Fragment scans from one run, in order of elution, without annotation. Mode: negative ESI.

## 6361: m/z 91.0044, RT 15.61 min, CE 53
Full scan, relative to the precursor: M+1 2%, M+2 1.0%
|质荷比|相对强度|
|-----|-----|
|50.102|0.760|
|55.487|0.886|
|67.516|1.000|
|74.883|0.983|

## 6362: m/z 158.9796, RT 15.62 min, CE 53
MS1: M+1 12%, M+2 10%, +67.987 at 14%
|质荷比|相对强度|
|-----|-----|
|84.998|0.126|
|102.990|1.000|
|103.110|0.138|
|130.985|0.894|

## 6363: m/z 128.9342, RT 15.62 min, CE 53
|质荷比|相对强度|
|-----|-----|
|51.542|0.159|
|64.297|0.194|
|70.499|0.196|
|84.944|1.000|

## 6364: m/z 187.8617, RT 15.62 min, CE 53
|质荷比|相对强度|
|-----|-----|
|61.988|1.000|
|74.018|0.069|
|91.990|0.092|
|141.869|0.647|
|159.880|0.468|
|187.863|0.091|

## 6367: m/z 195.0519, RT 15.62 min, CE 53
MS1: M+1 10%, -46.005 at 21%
|质荷比|相对强度|
|-----|-----|
|70.999|0.813|
|75.009|0.875|
|75.964|0.914|
|78.927|0.698|
|78.960|0.723|
|91.991|1.000|
|104.138|0.787|
|154.940|0.843|
|177.973|0.822|

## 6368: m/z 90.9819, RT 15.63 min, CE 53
|质荷比|相对强度|
|-----|-----|
|51.928|0.808|
|53.078|1.000|
|55.961|0.874|
|68.955|1.000|
|72.994|0.971|

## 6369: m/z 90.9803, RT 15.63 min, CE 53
|质荷比|相对强度|
|-----|-----|
|87.635|1.000|

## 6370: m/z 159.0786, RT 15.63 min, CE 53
|质荷比|相对强度|
|-----|-----|
|61.056|0.121|
|91.992|0.206|
|102.990|1.000|
|115.099|0.155|
|130.986|0.555|

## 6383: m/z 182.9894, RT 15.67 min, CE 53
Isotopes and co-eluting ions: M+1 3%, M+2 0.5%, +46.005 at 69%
|质荷比|相对强度|
|-----|-----|
|68.996|1.000|
|112.987|0.260|

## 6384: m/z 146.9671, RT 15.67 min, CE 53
|质荷比|相对强度|
|-----|-----|
|61.988|1.000|

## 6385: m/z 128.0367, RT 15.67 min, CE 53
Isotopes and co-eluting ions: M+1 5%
|质荷比|相对强度|
|-----|-----|
|75.084|0.062|
|89.095|0.059|
|91.993|0.098|
|128.037|1.000|

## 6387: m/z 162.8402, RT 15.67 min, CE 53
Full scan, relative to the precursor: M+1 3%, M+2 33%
|质荷比|相对强度|
|-----|-----|
|54.492|0.152|
|55.497|0.173|
|81.336|0.174|
|91.990|0.379|
|118.758|0.214|
|162.840|1.000|

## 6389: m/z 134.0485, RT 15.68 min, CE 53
|质荷比|相对强度|
|-----|-----|
|54.299|0.202|
|62.167|0.248|
|70.857|0.285|
|84.221|0.222|
|107.037|0.778|
|134.049|1.000|

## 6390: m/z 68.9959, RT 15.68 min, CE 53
|质荷比|相对强度|
|-----|-----|
|52.755|0.997|
|56.403|0.906|
|61.140|0.901|
|65.487|1.000|

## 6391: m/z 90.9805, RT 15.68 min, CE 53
|质荷比|相对强度|
|-----|-----|
|53.593|0.753|
|58.704|0.754|
|64.879|0.754|
|70.880|1.000|

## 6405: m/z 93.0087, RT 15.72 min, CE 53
|质荷比|相对强度|
|-----|-----|
|52.928|0.683|
|73.044|0.655|
|90.126|0.708|
|93.010|1.000|

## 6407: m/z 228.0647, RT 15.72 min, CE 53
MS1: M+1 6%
|质荷比|相对强度|
|-----|-----|
|58.651|0.170|
|65.806|0.137|
|78.959|1.000|
|82.504|0.134|
|97.999|0.134|
|116.415|0.168|

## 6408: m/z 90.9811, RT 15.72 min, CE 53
|质荷比|相对强度|
|-----|-----|
|51.779|0.737|
|55.110|0.809|
|57.746|0.852|
|72.582|0.908|
|79.003|1.000|

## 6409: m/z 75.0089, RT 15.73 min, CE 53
|质荷比|相对强度|
|-----|-----|
|62.311|0.095|
|75.009|1.000|

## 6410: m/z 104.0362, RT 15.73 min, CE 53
|质荷比|相对强度|
|-----|-----|
|63.883|0.204|
|72.009|0.577|
|74.025|1.000|
|85.865|0.196|
|104.036|0.466|

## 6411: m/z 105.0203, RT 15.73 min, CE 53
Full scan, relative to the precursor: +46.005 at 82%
|质荷比|相对强度|
|-----|-----|
|59.014|1.000|
|59.508|0.117|
|72.993|0.134|
|91.991|0.224|

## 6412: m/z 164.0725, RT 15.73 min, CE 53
|质荷比|相对强度|
|-----|-----|
|66.304|0.728|
|87.545|0.849|
|91.055|0.715|
|105.463|0.839|
|123.597|0.765|
|147.047|1.000|
|148.850|0.734|

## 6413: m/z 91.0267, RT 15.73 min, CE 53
|质荷比|相对强度|
|-----|-----|
|53.957|0.959|
|86.734|1.000|

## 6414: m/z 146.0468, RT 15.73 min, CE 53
|质荷比|相对强度|
|-----|-----|
|61.988|1.000|
|75.892|0.533|
|81.108|0.685|
|102.058|0.843|
|112.106|0.658|

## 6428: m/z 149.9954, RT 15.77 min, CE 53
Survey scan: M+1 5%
|质荷比|相对强度|
|-----|-----|
|61.023|0.511|
|69.093|0.516|
|91.992|1.000|
|149.997|0.610|

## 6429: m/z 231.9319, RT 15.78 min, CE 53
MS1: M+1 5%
|质荷比|相对强度|
|-----|-----|
|91.991|0.505|
|99.927|1.000|
|166.211|0.211|
|177.802|0.199|

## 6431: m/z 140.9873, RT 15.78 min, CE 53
|质荷比|相对强度|
|-----|-----|
|53.052|0.692|
|54.594|0.668|
|54.794|0.669|
|73.326|0.813|
|78.908|1.000|
|82.799|0.957|
|90.146|0.792|
|138.851|0.860|

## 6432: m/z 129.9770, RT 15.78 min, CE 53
|质荷比|相对强度|
|-----|-----|
|61.988|1.000|
|70.022|0.059|
|76.906|0.065|
|88.041|0.072|
|91.990|0.139|
|91.995|0.079|

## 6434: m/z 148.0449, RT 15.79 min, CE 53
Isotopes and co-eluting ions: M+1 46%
|质荷比|相对强度|
|-----|-----|
|58.341|0.638|
|66.674|0.544|
|70.291|0.579|
|78.739|0.634|
|91.990|1.000|
|143.806|0.808|

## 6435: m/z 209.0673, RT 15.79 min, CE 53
|质荷比|相对强度|
|-----|-----|
|91.992|1.000|
|107.039|0.572|
|191.151|0.600|
|195.862|0.647|

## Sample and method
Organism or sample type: Mus musculus
Acquired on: Thermo Q Exactive Orbitrap
Treatment: intracerebroventricular leptin
Time: 4 h after injection
Dose: 3 µg per mouse
Material: duodenum intestinal content
Sample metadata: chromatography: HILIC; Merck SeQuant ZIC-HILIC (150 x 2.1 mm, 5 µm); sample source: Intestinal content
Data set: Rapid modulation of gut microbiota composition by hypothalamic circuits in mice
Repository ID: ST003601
